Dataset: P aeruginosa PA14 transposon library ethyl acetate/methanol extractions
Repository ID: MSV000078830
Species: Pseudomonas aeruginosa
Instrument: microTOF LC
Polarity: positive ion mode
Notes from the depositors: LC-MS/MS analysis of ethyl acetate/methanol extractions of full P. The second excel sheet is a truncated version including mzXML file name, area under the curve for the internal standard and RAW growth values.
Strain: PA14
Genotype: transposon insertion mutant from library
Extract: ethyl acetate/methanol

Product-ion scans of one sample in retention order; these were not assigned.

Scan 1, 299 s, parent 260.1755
130.0676 9
146.0616 15
147.0715 21
154.9313 7
159.0681 8
172.0814 6
174.0518 21
175.0638 100
176.0773 11
186.0538 4
188.0757 9
189.0816 18
200.0752 7
228.1323 8

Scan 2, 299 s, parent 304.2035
147.0685 5
159.0699 16
160.0714 8
161.0850 3
162.0563 6
172.0699 10
173.0811 10
175.0646 23
186.0879 5
187.0828 4
188.0695 11
189.0745 5
190.0582 4
198.0923 4
201.0750 5
205.1375 4
214.0946 4
215.1272 3
265.2672 4
286.2091 4
301.2348 100
302.2226 43

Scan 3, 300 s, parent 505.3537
69.0703 2
71.0514 2
82.0752 2
93.0681 3
107.0935 2
111.1137 2
130.0966 3
135.1188 20
136.1262 2
137.1289 3
153.1274 100
154.1305 11
163.0884 3
171.1396 35
172.1444 5
189.1484 5
242.1364 3
388.1859 2
397.1913 2
462.2297 2
489.0414 3

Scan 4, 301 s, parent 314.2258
146.0610 15
147.0679 8
158.0626 5
159.0678 41
160.0713 7
162.0551 10
172.0757 20
174.0542 22
175.0630 100
176.0688 12
184.0771 11
185.0820 4
186.0850 9
188.0721 45
189.0758 16
198.0922 9
199.0903 6
200.0935 5
202.0883 7
212.1086 3
214.0899 3
312.2310 31

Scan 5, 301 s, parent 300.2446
159.0681 33
160.0729 4
168.0814 3
172.0762 15
173.0807 5
184.0764 20
185.0828 14
186.0906 8
198.0905 4
298.2172 100

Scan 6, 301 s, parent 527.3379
116.0523 8
154.1229 8
155.1374 9
169.0479 16
173.0104 8
211.1318 61
212.1338 25
242.1459 9
255.1502 8
260.1707 9
301.2273 6
329.1300 7
357.1844 74
358.1906 17
379.2458 10
381.2608 100
382.2673 26
383.2657 10
428.1964 7
453.1747 12
510.3111 6
525.3076 7

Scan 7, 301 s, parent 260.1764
134.0591 11
145.0501 11
146.0605 21
147.0647 9
158.0646 8
159.0678 8
160.0743 7
174.0599 10
175.0643 100
176.0645 48
186.0617 17
188.0720 44
189.0824 11
200.0954 11
202.0813 7
245.1106 8
258.1467 12

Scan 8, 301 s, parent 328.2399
158.0585 14
159.0697 33
160.0752 11
171.0625 9
172.0740 92
174.0905 10
175.0669 22
176.0755 9
184.0721 12
186.0880 10
188.0669 11
190.0330 10
199.1024 11
200.0941 17
202.0857 13
213.0818 11
224.0970 9
228.0997 18
230.1348 13
254.1534 10
315.2025 10
326.2510 100

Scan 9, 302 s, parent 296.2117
120.0761 2
159.0682 62
160.0765 5
167.0845 2
168.0802 15
170.0553 2
172.0765 22
174.0936 3
183.0681 6
184.0765 100
185.0848 53
186.0948 17
198.0914 12
199.1047 5
211.1146 2
212.1152 3
226.0764 3
228.1319 4
240.1367 2
246.0995 3
283.0472 2

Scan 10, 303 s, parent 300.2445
130.0675 2
158.0589 3
159.0695 45
160.0731 5
168.0839 5
172.0773 26
173.0809 4
175.0647 2
184.0774 37
185.0839 27
186.0897 11
198.0946 4
199.0927 2
200.1099 2
298.2195 100

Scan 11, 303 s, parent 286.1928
121.8424 2
130.0675 2
146.0622 13
147.0702 10
174.0546 5
175.0636 73
176.0711 4
186.0569 100
187.0589 16
188.0719 23
189.0781 3
198.0976 3
199.0616 2
200.0737 10
201.0735 3
202.0901 5
230.0302 2

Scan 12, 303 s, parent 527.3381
128.9867 8
169.0479 10
176.0841 7
187.0605 12
202.0906 5
203.0249 11
209.1000 6
211.1328 46
212.1248 6
213.1378 6
229.1345 8
263.1122 5
271.0913 9
299.2397 6
300.2328 6
313.1016 7
357.1908 100
358.1952 16
381.2647 91
382.2631 23
433.2897 6
439.2406 5

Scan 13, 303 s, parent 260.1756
92.0624 11
120.0480 16
130.0675 8
132.9914 8
133.0502 10
146.0576 10
159.0729 13
172.0729 21
173.0658 15
174.0433 15
175.0629 100
176.0689 26
186.0556 19
187.0678 12
188.0708 18
189.0789 27
202.0906 8
241.1355 8
258.1525 16

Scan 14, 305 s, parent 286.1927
130.0674 6
132.0813 4
146.0596 12
147.0688 14
162.0479 2
172.0830 3
174.0532 6
175.0630 80
176.0667 7
178.0431 2
184.0750 3
186.0558 100
187.0592 12
188.0707 28
189.0781 6
199.0597 3
200.0713 10
201.0804 6
202.0850 8
214.0938 3
284.1815 2

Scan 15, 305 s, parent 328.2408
132.0447 5
150.0591 6
159.0695 35
160.0781 12
162.0521 5
172.0748 51
173.0803 18
184.0721 15
185.0853 7
186.0891 8
188.0744 15
198.0837 5
200.0996 9
210.0871 5
212.1059 6
216.1038 6
226.1339 9
227.1318 6
254.1491 6
310.2207 8
312.1862 5
326.2465 100

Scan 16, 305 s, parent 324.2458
98.9882 10
138.1637 14
159.0678 28
160.0757 16
162.9905 13
163.0556 12
172.0759 100
173.0788 26
178.0379 22
183.0704 13
184.0771 37
185.0818 22
190.0333 22
191.0331 12
198.0884 31
199.0951 42
201.8277 10
212.0688 12
226.1243 10
238.1161 13
239.1302 10
284.8085 11

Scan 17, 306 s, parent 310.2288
98.9755 19
111.0403 15
125.0644 16
146.0592 31
148.0592 16
158.0566 16
159.0690 100
163.0556 14
172.0753 79
175.0649 18
183.0658 18
184.0770 62
185.0776 21
186.0913 24
188.0714 18
196.0872 14
198.0823 17
199.0631 16
209.0814 20
225.1137 17
226.0845 23
228.1071 23

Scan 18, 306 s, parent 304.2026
120.0409 4
130.0601 4
145.0500 6
159.0654 20
160.0739 5
161.0677 3
173.0809 7
174.0773 5
175.0640 14
176.0723 4
188.0714 6
188.9991 4
199.0574 3
201.0768 5
202.0847 5
214.0878 7
219.0779 5
264.0122 4
300.2336 5
301.1314 4
301.2348 100
302.2363 33

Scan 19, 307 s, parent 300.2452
159.0698 48
160.0729 9
168.0828 8
172.0769 26
173.0820 5
184.0771 44
185.0841 32
186.0897 11
198.0935 3
298.2196 100

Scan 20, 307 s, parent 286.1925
118.0590 2
144.0462 2
146.0608 11
147.0679 15
159.0656 3
160.0729 4
172.0727 4
174.0585 11
175.0645 57
176.0637 4
183.0618 2
184.0721 4
186.0557 100
187.0606 11
188.0728 24
189.0771 8
200.0728 5
201.0793 8
202.0872 10
214.0820 2
216.0976 2
241.2541 2

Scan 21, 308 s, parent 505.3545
83.0497 2
97.0682 4
107.0828 2
111.1159 5
135.1173 30
153.1292 100
154.1302 6
171.1404 34
172.1481 4
189.1481 4
503.3618 3

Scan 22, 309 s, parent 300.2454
158.0580 3
159.0689 70
160.0725 11
168.0824 4
172.0766 40
173.0827 6
184.0762 34
185.0818 23
186.0895 14
198.0955 4
298.2178 100

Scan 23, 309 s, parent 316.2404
130.0672 8
146.0609 10
158.0616 6
159.0689 100
160.0751 9
162.0547 20
163.0584 4
172.0749 21
173.0813 6
174.0560 5
175.0654 27
176.0699 5
184.0747 10
185.0822 7
186.0872 24
188.0694 31
198.0941 22
199.0941 10
214.1267 5
215.1127 5
298.2164 16
314.2126 91

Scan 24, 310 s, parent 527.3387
97.1011 6
142.8780 5
153.1313 5
169.0479 8
185.0850 5
187.0617 9
191.0549 5
193.1220 5
209.0811 7
211.1302 96
212.1346 9
230.1384 5
258.1519 4
263.0392 4
268.2020 5
270.1848 4
352.2620 6
357.1885 99
358.1912 13
381.2602 100
382.2695 14
481.8499 6

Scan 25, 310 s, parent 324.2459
145.0576 3
146.0301 3
158.0644 4
159.0699 36
160.0762 16
161.0782 3
167.0678 3
172.0753 100
173.0822 17
183.0713 7
184.0773 34
185.0845 20
186.0936 16
196.0780 5
198.0917 51
199.0971 29
210.0919 5
211.0951 3
214.1235 5
224.1117 4
225.1099 7
240.1429 4

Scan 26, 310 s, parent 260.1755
130.0745 7
144.0843 9
146.0572 7
147.0643 12
159.0677 5
172.0915 8
175.0615 100
176.0622 7
187.0586 7
188.0666 14
189.0865 10
224.9371 12

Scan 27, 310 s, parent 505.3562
69.0717 4
79.0555 3
95.0860 4
97.0660 3
107.0876 8
111.1147 5
135.1175 32
136.1202 5
153.1286 100
154.1318 7
155.1372 2
171.1383 62
172.1417 5

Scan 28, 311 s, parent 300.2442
159.0670 88
160.0769 11
169.0820 4
172.0759 49
173.0915 9
174.0792 7
175.0580 4
176.0753 3
184.0759 26
185.0815 19
186.0884 14
187.0587 3
198.0892 9
199.0841 4
200.1017 3
202.0901 4
214.1248 8
215.0866 5
216.0879 4
225.0710 3
228.1413 6
298.2184 100

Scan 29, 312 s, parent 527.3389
109.1010 5
169.0492 9
187.0566 6
211.1325 76
212.1323 4
214.1808 4
245.0305 5
268.1682 4
287.1869 4
313.2137 4
316.2214 4
334.1851 4
338.2874 5
349.1823 4
354.1187 4
357.1911 68
358.1945 16
359.1983 4
381.2597 100
382.2625 13
433.2622 5
498.3159 4

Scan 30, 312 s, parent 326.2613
100.0180 3
158.0564 9
159.0695 31
160.0804 11
172.0765 77
173.0816 23
175.0655 4
183.0660 10
184.0796 18
185.0855 10
186.0940 17
190.0286 5
198.0913 48
199.0973 13
200.1039 8
201.1037 3
210.0916 10
211.1044 4
224.1060 9
225.1157 5
282.1823 4
324.2339 100

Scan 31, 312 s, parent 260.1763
107.0536 16
146.0637 28
147.0702 33
160.0684 14
175.0642 100
176.0651 49
177.0747 29
184.0892 13
186.0654 15
187.0935 11
188.0672 32
189.0763 27
190.0694 9
228.1317 12
244.1433 11
245.1502 9
257.3027 11
258.1597 19

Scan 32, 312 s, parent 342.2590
158.0613 20
159.0696 100
160.0770 36
172.0761 58
175.0652 24
176.0697 16
183.0788 23
184.0756 67
185.0815 19
186.0878 53
196.0739 17
197.0899 18
198.0961 40
200.1045 23
212.1032 22
224.1102 20
228.1413 18
230.1191 16
242.1590 15
245.1371 15
324.2337 33
340.2277 97

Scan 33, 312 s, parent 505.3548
95.0868 3
107.0847 3
111.1221 3
125.1356 2
135.1181 19
136.1223 4
153.1288 100
154.1302 10
171.1394 43
172.1415 7

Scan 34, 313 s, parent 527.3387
128.9864 5
153.1302 5
169.0521 5
183.0616 7
187.0592 6
211.1316 76
212.1438 6
229.1437 6
245.1702 6
258.1418 12
260.1734 6
263.0922 6
287.1040 5
313.0784 5
340.2010 5
357.1893 100
358.1991 17
371.8591 5
381.2642 84
382.2691 30
411.1991 6
412.2069 6

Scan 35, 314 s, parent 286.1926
118.0658 2
130.0600 2
142.0640 3
146.0608 14
147.0665 18
159.0677 3
171.9890 3
174.0571 9
175.0623 64
176.0715 6
186.0561 100
187.0635 10
188.0720 30
189.0721 5
200.0718 8
201.0745 3
202.0903 3
214.0845 5
216.1028 2
230.0322 2
268.1499 3
270.1890 3

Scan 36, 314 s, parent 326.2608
146.0330 5
159.0692 62
160.0748 10
168.0910 4
172.0764 55
173.0847 21
176.0669 4
183.0670 13
184.0770 27
185.0852 16
186.0928 6
187.1000 4
190.0343 4
198.0934 31
199.0975 7
200.1035 4
210.0870 7
225.1105 5
239.1382 4
243.1627 4
310.2204 5
324.2335 100

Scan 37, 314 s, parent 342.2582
159.0683 100
160.0769 22
162.0559 41
172.0755 41
175.0612 26
176.0724 16
183.0616 12
184.0739 11
185.0885 13
196.0792 13
198.0896 28
200.0856 13
211.0952 15
215.0960 12
223.0960 13
224.1063 13
226.1241 12
238.1189 18
254.1532 28
265.1524 12
324.2303 18
340.2271 65

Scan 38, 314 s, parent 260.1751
104.0546 9
130.0672 8
132.0446 7
143.0838 8
147.0680 28
148.0591 9
159.0757 6
174.0616 11
175.0637 100
176.0733 10
178.0940 6
186.0596 6
188.0740 15
189.0778 7
200.0603 10
202.0811 6
227.0260 6
235.1158 7
248.1131 6
258.1567 8

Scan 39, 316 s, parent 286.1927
130.0310 5
145.0457 5
146.0595 13
147.0679 6
159.0678 7
160.0743 5
162.0642 7
172.0727 8
174.0621 6
175.0630 69
176.0713 14
184.0846 5
186.0550 100
187.0631 15
188.0679 44
189.0731 10
197.1018 5
200.0732 20
201.0840 11
202.0859 18
212.1152 6
244.1395 5

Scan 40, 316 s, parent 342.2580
131.0724 16
154.0675 14
158.0618 18
159.0688 100
160.0711 16
162.0617 22
172.0761 71
175.0668 23
183.0641 27
184.0771 27
185.0870 38
186.0972 18
188.0747 23
196.0769 18
198.0902 15
199.1013 14
211.1197 20
230.0420 15
240.2314 18
266.1499 23
324.2268 35
340.2275 54

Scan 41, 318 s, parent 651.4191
69.0724 7
85.0290 14
111.0475 8
112.1180 8
113.0648 7
125.1362 7
135.1186 23
148.0443 8
153.1287 100
154.1393 6
171.0831 8
171.1406 96
189.1450 16
197.0847 7
221.0929 7
239.0888 7
240.0882 7
273.1319 7
275.1124 13
324.2217 9
327.1746 7
421.1055 9

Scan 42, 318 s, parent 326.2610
145.0576 3
159.0695 32
160.0774 12
161.0713 4
168.0822 6
172.0776 63
173.0818 15
177.0332 2
183.0688 9
184.0787 19
185.0838 20
186.0918 18
190.0383 3
197.0853 7
198.0922 41
199.0971 10
211.1044 3
212.1060 4
214.1214 2
225.1203 3
254.1545 3
324.2343 100

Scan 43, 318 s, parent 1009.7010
111.0440 3
129.0577 3
135.1195 8
147.0679 4
153.1289 59
154.1327 6
171.1399 100
172.1433 11
189.1501 37
190.1537 3
239.0948 6
257.1028 3
275.1155 6
293.1262 11
323.2621 2
341.2697 12
342.2739 3
359.2814 14
360.2869 3

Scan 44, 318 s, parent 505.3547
71.0515 2
83.0483 2
83.0879 3
93.0745 3
95.0845 5
97.0652 4
107.0873 6
109.1021 3
111.1153 5
135.1196 27
153.1295 100
154.1326 11
171.1396 47
172.1408 3

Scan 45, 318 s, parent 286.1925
129.0232 5
130.0679 4
132.0453 3
146.0592 21
147.0679 16
154.0602 4
158.0572 5
159.0728 3
174.0567 14
175.0658 55
176.0755 3
184.0793 8
186.0567 100
187.0583 12
188.0744 52
200.0830 7
201.0809 6
202.0878 13
203.1164 3
211.0406 4
214.1446 4
242.1667 4

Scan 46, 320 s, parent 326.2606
120.0413 4
156.0840 4
159.0703 40
160.0737 12
172.0764 100
173.0836 26
175.0626 4
183.0706 5
184.0778 30
185.0822 17
186.0858 15
198.0911 36
199.0971 8
200.1042 6
210.0881 4
211.0960 5
212.1026 13
214.1164 5
224.1077 5
225.1183 5
226.1179 5
324.2348 92

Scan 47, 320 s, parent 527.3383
134.0965 8
169.0334 9
171.1298 5
179.1425 7
184.0813 8
185.0165 7
186.0907 6
187.0538 21
211.1320 100
242.1566 6
256.1702 6
266.1612 5
267.1187 6
270.1940 7
306.2157 5
329.1603 6
355.1314 7
357.1893 52
358.1923 10
381.2664 64
382.2726 16
383.1671 10

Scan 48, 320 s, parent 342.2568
159.0691 100
160.0776 14
172.0717 26
173.0811 12
176.0676 21
183.0691 20
184.0763 33
185.0858 24
186.0894 17
187.0889 10
188.0749 24
196.0793 12
198.0912 11
199.0959 13
200.1046 14
214.1126 11
224.1099 10
244.1367 21
324.2342 34
324.3558 10
325.2376 13
340.2298 33

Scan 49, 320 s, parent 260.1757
133.0578 13
146.0656 38
147.0749 36
153.1280 13
160.0828 9
162.0485 25
171.0381 12
175.0632 100
176.0704 27
184.0813 11
186.0583 16
188.0729 44
189.0698 22
200.0842 16
201.0865 9
202.0820 13
223.9641 18
258.1411 11

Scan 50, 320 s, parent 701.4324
93.0313 7
99.0393 9
129.0559 10
169.0516 8
184.0641 10
211.1293 13
239.1705 14
297.0941 7
304.3003 10
314.0052 7
315.1091 64
316.1069 20
317.1189 10
323.9542 6
333.1149 19
409.2952 100
410.2944 19
503.2481 17
531.2865 11
555.3487 35
556.3489 18
565.2198 8

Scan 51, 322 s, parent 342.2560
120.0340 12
146.0575 18
156.0869 12
158.0634 42
159.0679 100
160.0693 33
162.0628 10
172.0779 33
175.0639 35
176.0704 15
184.0756 32
185.0825 16
186.0809 34
187.9930 11
188.0731 42
196.0778 24
198.0905 51
214.1227 16
239.1206 10
244.1343 14
324.2339 26
340.2287 65

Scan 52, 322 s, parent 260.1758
66.0807 10
146.0614 16
147.0715 21
156.0837 18
173.0609 11
174.0973 6
175.0663 100
176.0737 11
188.0680 32
225.1192 7
242.1517 10
258.1483 10

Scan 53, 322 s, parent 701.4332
172.1565 14
199.1025 11
200.1652 12
211.1350 30
229.1441 10
269.1182 11
315.1126 76
333.1249 19
335.1185 10
352.3105 14
409.2942 100
410.3097 16
411.3034 10
503.2462 35
504.2484 18
527.3406 10
531.2718 24
555.3562 53
556.3469 10
571.2808 11
577.0539 14
652.9032 15

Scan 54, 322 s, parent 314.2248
79.0547 14
146.0665 11
147.0700 8
172.0766 19
173.0860 8
174.0601 16
175.0647 100
176.0418 11
184.0769 25
186.0572 37
187.1015 8
188.0717 77
189.0804 13
192.0698 10
202.0923 34
203.0885 8
212.0783 8
214.1220 15
225.0365 8
249.1085 10
272.1967 9
312.2153 16

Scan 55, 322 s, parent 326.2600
69.0721 32
144.0463 20
146.0267 24
159.0680 46
160.0744 49
172.0525 69
173.0835 49
176.0672 31
180.0475 28
185.0854 19
186.0818 23
190.0286 100
198.0919 19
200.0917 25
201.0809 54
255.1301 18
273.1310 32
284.2390 36
324.2371 64

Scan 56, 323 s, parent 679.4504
97.0690 12
111.0480 19
121.0993 13
125.0990 8
129.0560 12
135.1173 22
147.0703 9
153.1262 90
154.1340 18
163.1480 39
164.1498 9
171.0665 12
171.1397 59
172.1434 12
181.1593 100
183.1654 14
199.1684 91
217.1839 14
239.0972 17
257.0983 12
275.1197 9
293.1222 23

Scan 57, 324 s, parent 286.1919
83.0017 6
93.0620 6
128.0474 6
130.0676 5
146.0606 17
147.0701 15
158.0631 6
159.0707 9
168.0832 7
174.0583 10
175.0640 100
176.0723 8
184.0849 7
186.0577 74
187.0592 26
188.0708 25
200.0739 13
201.0755 6
202.0893 20
214.0838 5
220.8271 5
268.1924 7

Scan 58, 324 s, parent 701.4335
148.0673 9
169.0548 9
171.1379 7
211.0587 9
211.1339 14
239.1640 15
315.1106 91
316.0999 10
333.1265 12
357.1886 12
374.0018 7
407.2771 7
409.2947 100
410.2950 38
501.1956 7
503.2477 34
504.2372 17
531.2835 13
555.3489 41
556.3427 9
557.3568 9
657.0938 9

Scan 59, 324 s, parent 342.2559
132.0450 12
158.0596 19
159.0702 100
160.0745 26
162.0609 14
166.0976 13
172.0763 63
175.0632 58
176.0670 24
186.0945 30
188.0674 33
189.0783 16
198.0991 23
200.1077 21
202.0907 12
228.1323 12
244.1386 32
256.1188 13
260.1638 10
271.1859 15
324.2324 24
340.2695 18

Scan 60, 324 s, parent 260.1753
146.0601 19
147.0701 11
158.0569 12
162.0807 11
174.0518 9
175.0642 100
176.0693 14
184.0724 9
186.0541 23
188.0718 27
202.0963 24
258.1425 8

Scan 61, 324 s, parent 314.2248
95.0896 12
116.0525 10
129.0736 12
146.0591 29
147.0701 24
155.0742 9
159.0681 16
160.0478 11
172.0702 9
174.0710 15
175.0635 100
176.0720 28
184.0776 12
185.0752 12
186.0597 50
187.0881 14
188.0715 56
200.0662 14
201.0862 10
202.0817 18
228.0938 10
312.2209 20

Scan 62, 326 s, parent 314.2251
130.0602 11
143.0688 9
146.0587 42
158.0567 11
159.0680 19
162.0584 10
172.0703 9
174.0564 10
175.0645 100
176.0672 9
184.0794 9
186.0522 42
187.0944 11
188.0683 12
196.0742 11
198.0875 16
199.0665 16
200.0660 10
213.0791 14
230.1262 8
297.3351 9
312.2260 12

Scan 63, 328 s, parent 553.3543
168.0832 11
169.0514 20
187.0570 15
211.1336 94
212.1342 12
219.1444 10
237.1475 11
239.1603 14
268.1715 16
284.1640 12
286.1830 10
288.1967 14
354.2637 11
357.1922 100
358.1953 33
385.2076 12
407.1357 10
407.2794 64
408.2890 16
409.2969 43
435.1761 10
510.0961 10
